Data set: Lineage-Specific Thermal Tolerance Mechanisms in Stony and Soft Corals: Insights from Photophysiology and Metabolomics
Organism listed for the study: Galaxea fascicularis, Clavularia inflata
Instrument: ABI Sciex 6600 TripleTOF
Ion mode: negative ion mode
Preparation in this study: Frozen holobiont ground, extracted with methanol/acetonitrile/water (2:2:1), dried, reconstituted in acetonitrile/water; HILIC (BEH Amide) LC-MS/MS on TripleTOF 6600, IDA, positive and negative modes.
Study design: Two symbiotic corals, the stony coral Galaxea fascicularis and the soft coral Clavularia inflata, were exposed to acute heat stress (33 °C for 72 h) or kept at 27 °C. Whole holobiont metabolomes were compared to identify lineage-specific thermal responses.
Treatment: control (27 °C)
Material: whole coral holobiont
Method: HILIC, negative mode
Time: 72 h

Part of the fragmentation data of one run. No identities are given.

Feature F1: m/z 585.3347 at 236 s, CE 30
61.9907 1
241.0054 2
241.0184 1
405.2771 7
525.2249 2
540.9940 4
541.3083 2
558.3301 2
585.3367 100

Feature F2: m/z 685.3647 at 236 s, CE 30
685.3258 31
685.3613 94
685.3892 100

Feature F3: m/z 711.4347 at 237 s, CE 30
61.9888 1
711.4376 100

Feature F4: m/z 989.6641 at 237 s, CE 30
136.9938 1
989.6786 100

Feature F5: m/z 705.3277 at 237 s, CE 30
89.0241 3
111.0431 2
171.0675 3
179.0532 3
245.1947 4
287.0809 4
289.1742 7
307.1917 85
397.1251 39
397.1450 11
415.1393 100
415.1677 9
415.2282 3
705.3323 12

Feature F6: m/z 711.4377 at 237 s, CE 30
711.3857 3
711.4325 100
711.5106 3

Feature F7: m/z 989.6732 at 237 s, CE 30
989.6804 100
989.7317 3
989.7739 2

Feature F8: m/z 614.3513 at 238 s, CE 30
571.2950 10
584.3200 3
584.3479 5
614.3543 100

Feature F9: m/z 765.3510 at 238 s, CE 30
235.0795 4
289.1783 14
307.1885 70
397.1342 59
415.1184 2
415.1464 67
417.1492 2
687.3107 3
703.0594 4
705.3367 100

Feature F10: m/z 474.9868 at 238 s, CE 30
216.9990 45
298.9954 32
314.9667 12
317.0006 100
332.9729 34
367.2762 13
386.8119 13
394.8585 13
412.8393 43
412.8783 24
412.9493 13
414.9748 16
430.8960 14
430.9494 26

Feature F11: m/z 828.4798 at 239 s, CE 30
169.0663 1
703.3326 1
754.5927 1
774.8492 1
798.4695 4
828.4887 100

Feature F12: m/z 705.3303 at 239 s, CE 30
111.0474 2
119.0317 4
129.0598 3
171.0687 2
253.0862 2
263.0801 3
271.1877 2
287.0665 4
289.1766 11
305.1711 2
307.1879 74
397.1325 31
415.1450 100
705.3234 15

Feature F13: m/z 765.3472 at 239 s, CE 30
129.0614 3
271.1830 3
289.1831 4
307.1884 57
397.1347 33
415.1416 88
705.3328 100

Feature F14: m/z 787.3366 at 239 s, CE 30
107.0239 11
437.1079 79
705.3270 46
727.2762 100
727.3175 18

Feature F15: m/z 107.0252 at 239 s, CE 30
44.9973 100

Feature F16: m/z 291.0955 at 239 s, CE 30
59.0190 32
61.9921 33
96.9592 31
109.0411 77
119.0461 92
127.0497 48
156.9819 20
175.0011 42
212.9404 100
254.9489 50
272.9586 87

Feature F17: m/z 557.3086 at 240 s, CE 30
377.2443 16
539.2604 2
557.3058 100

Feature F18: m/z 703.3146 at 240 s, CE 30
107.0240 14
151.0173 11
243.1789 7
305.1754 70
397.1270 53
415.1182 27
415.1410 100
415.1568 18
415.1740 9

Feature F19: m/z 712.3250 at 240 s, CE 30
151.0181 1
668.2934 1
668.3114 1
712.3266 100

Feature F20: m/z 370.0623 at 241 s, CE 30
70.0281 9
148.0057 100
165.0644 40

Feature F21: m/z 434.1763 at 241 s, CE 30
61.9883 18
130.0823 8
135.0206 8
173.1039 12
212.1166 30
256.1010 7
267.1004 23
267.1178 8
309.1288 100
371.2255 63

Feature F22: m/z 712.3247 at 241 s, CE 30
668.2935 3
712.3306 100

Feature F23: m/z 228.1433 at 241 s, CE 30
59.0141 100

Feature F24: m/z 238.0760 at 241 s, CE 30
59.0163 8
61.9883 28
66.0005 12
81.9756 7
158.9658 9
159.9597 100

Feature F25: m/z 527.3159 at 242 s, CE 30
61.9874 5
186.1233 9
527.3196 100

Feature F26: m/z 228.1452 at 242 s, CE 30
59.0148 100

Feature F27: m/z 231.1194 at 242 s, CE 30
59.0134 2
61.9889 100

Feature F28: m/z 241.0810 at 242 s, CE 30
41.9995 28
59.0145 50
59.0195 100
114.9671 93

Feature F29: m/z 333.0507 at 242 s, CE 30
59.0114 41
96.9618 100
131.0009 11
138.9670 46
241.0010 30
272.9517 32
296.9642 33

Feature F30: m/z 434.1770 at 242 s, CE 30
61.9882 25
99.0151 4
129.0185 4
135.0177 43
169.1084 19
173.0934 10
212.1122 22
265.1443 12
309.1259 98
309.1366 33
327.2365 7
371.2206 100
371.2622 7
371.2852 14

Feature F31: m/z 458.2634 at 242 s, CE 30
130.0582 4
130.0686 7
414.2411 39
428.2558 67
458.2660 100

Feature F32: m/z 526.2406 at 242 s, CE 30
61.9891 76
124.9854 100
469.1987 54
499.2424 22

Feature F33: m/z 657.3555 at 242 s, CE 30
61.9879 80
426.2636 14
594.3613 100
657.3466 45

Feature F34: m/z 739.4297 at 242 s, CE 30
695.3887 8
695.4146 4
739.4329 100

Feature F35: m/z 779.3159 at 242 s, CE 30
779.3199 100
779.3525 13
779.4721 4

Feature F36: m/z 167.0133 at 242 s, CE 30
79.9571 19
80.9673 100
120.9456 15

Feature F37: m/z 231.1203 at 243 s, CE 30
60.9933 2
61.9887 100

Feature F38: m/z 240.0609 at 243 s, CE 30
41.9982 100
61.9861 16

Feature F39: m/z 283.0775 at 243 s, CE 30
61.9883 100
97.0256 2
141.0083 4

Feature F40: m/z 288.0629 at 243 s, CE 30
59.0142 100
97.0374 15
123.0209 5
125.0329 7
136.0486 3
139.0510 32
141.0308 10
154.0623 39
172.0381 3
198.0466 9

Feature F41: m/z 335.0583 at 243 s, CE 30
59.0141 30
99.0095 39
112.9841 100
126.0527 18

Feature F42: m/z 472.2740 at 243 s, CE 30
61.9882 13
186.1100 5
186.1207 7
428.2485 100
472.2744 19

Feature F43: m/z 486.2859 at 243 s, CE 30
61.9908 3
130.0878 9
144.0751 11
265.1511 21
442.2580 28
442.2768 48
486.2909 100

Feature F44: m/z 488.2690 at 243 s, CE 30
130.0621 3
343.1992 2
400.2160 21
444.2468 100
470.2678 2
488.2694 50

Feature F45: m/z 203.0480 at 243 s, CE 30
59.0131 100
60.0176 5
60.9750 4
61.0215 7
62.9907 15
77.0054 13

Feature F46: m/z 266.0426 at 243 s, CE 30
61.9893 100
62.9890 18
62.9942 27
96.9627 29

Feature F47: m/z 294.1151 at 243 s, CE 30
61.9885 100

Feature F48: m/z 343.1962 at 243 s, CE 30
59.0139 23
115.0897 22
130.0832 35
172.0951 26
185.1625 37
200.1353 100
283.2662 57

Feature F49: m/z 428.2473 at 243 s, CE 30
130.0606 21
130.0878 10
253.1729 22
281.1122 31
428.2442 100

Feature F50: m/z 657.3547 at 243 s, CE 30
61.9890 100
426.2618 3
592.4691 2
594.3608 52

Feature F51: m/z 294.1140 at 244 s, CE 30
61.9887 100

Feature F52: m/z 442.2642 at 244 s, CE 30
144.0742 7
309.1020 14
380.2796 19
442.2684 100

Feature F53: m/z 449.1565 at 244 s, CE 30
61.9886 11
145.0300 12
217.0470 100
247.0699 23
348.1030 27
419.1838 40

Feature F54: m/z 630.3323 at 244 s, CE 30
283.1700 7
314.2264 5
369.2517 2
411.2693 11
426.2713 4
594.3205 9
594.3627 100
630.3329 12

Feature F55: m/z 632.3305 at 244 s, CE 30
550.3559 10
594.3458 100
594.3732 60
596.3574 55

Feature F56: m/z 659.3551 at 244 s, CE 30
61.9886 100

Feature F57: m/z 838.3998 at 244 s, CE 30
794.3703 39
838.3981 100

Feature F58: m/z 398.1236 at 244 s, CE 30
61.9892 22
73.0293 64
133.0460 76
177.0359 100

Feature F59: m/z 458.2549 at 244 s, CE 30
61.9861 13
397.1836 86
414.2152 11
414.2367 44
428.2414 100

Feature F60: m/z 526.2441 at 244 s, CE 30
61.9888 68
124.9803 100

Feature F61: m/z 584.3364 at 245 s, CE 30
61.9894 7
149.0363 10
480.2098 12
540.2809 26
584.3392 100

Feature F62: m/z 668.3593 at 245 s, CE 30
61.9916 1
248.9749 7
638.3418 2
668.3663 100

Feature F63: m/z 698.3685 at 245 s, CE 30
501.3120 57
501.3333 100
671.2969 50
698.3600 76

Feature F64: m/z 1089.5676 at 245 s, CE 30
1089.5665 100

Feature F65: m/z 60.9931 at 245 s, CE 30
43.0008 100
43.0077 22
60.9923 62

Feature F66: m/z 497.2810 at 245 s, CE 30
265.1454 100
354.8564 3
397.0801 3
435.8875 4

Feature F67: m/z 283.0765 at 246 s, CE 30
61.9885 100

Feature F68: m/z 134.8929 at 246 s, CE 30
65.0158 25
76.9701 30
99.9280 77
116.9471 100

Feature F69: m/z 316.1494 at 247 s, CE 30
59.0166 36
61.9906 37
130.0847 35
143.1167 37
200.1328 33
256.2369 25
257.9819 100
279.8915 26

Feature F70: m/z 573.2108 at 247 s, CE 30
127.0472 5
149.0766 5
152.9935 4
241.0609 2
241.0688 12
325.1253 2
486.2648 9
486.2825 7
499.2957 9
510.8604 9
541.2111 5
543.3091 5
573.2136 100

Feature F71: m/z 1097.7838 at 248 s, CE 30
1004.8516 2
1097.7946 100

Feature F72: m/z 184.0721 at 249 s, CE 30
41.9982 68
58.0297 100

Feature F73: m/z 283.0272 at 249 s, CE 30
59.0142 6
61.9882 100

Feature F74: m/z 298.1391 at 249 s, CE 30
130.0854 96
141.0716 100

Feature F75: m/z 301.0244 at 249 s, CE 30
59.0174 26
117.0081 18
141.0058 27
159.0163 100
159.0311 14
200.9935 8
201.0235 48
225.0338 34

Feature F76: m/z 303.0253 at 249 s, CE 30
59.0144 100

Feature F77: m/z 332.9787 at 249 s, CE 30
174.9892 100
272.9458 28
272.9620 9

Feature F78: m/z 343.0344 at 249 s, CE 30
59.0136 62
157.0482 9
201.0244 100

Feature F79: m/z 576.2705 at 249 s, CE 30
451.2048 38
451.2237 100

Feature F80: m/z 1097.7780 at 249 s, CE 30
1097.7500 6
1097.7832 100
1097.8169 72

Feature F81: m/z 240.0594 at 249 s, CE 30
61.9851 75
61.9945 100

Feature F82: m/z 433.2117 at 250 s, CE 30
61.9904 15
127.0533 20
217.1396 26
261.1042 28
328.9031 32
370.8871 42
372.9519 59
389.1693 60
389.2039 9
396.9201 17
414.9604 18
433.2081 100

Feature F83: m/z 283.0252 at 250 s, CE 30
59.0137 11
61.9883 100
157.0348 3
201.0217 3

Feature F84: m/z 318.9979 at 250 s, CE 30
59.0159 18
141.0135 12
156.9752 17
158.9603 37
161.0082 100
176.9701 69
198.9658 14
214.9629 10
216.9581 27
218.9470 15
218.9995 15
258.9461 11
258.9560 39
258.9839 27

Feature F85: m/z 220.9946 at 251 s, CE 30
59.0152 100
61.9878 14
73.0403 22

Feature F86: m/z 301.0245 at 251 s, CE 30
59.0180 23
159.0127 100
159.0216 20
201.0246 9
248.9753 5

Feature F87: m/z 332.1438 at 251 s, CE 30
130.0888 100

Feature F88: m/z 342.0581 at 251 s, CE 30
158.9606 58
211.0337 100
255.0296 55

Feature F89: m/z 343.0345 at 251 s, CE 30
59.0137 45
157.0327 16
201.0237 100

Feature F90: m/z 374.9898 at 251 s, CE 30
59.0143 17
156.9817 5
173.0119 26
217.0017 100
314.9823 9

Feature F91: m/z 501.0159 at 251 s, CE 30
59.0115 7
201.0256 7
201.0406 14
217.0016 100
359.0166 28
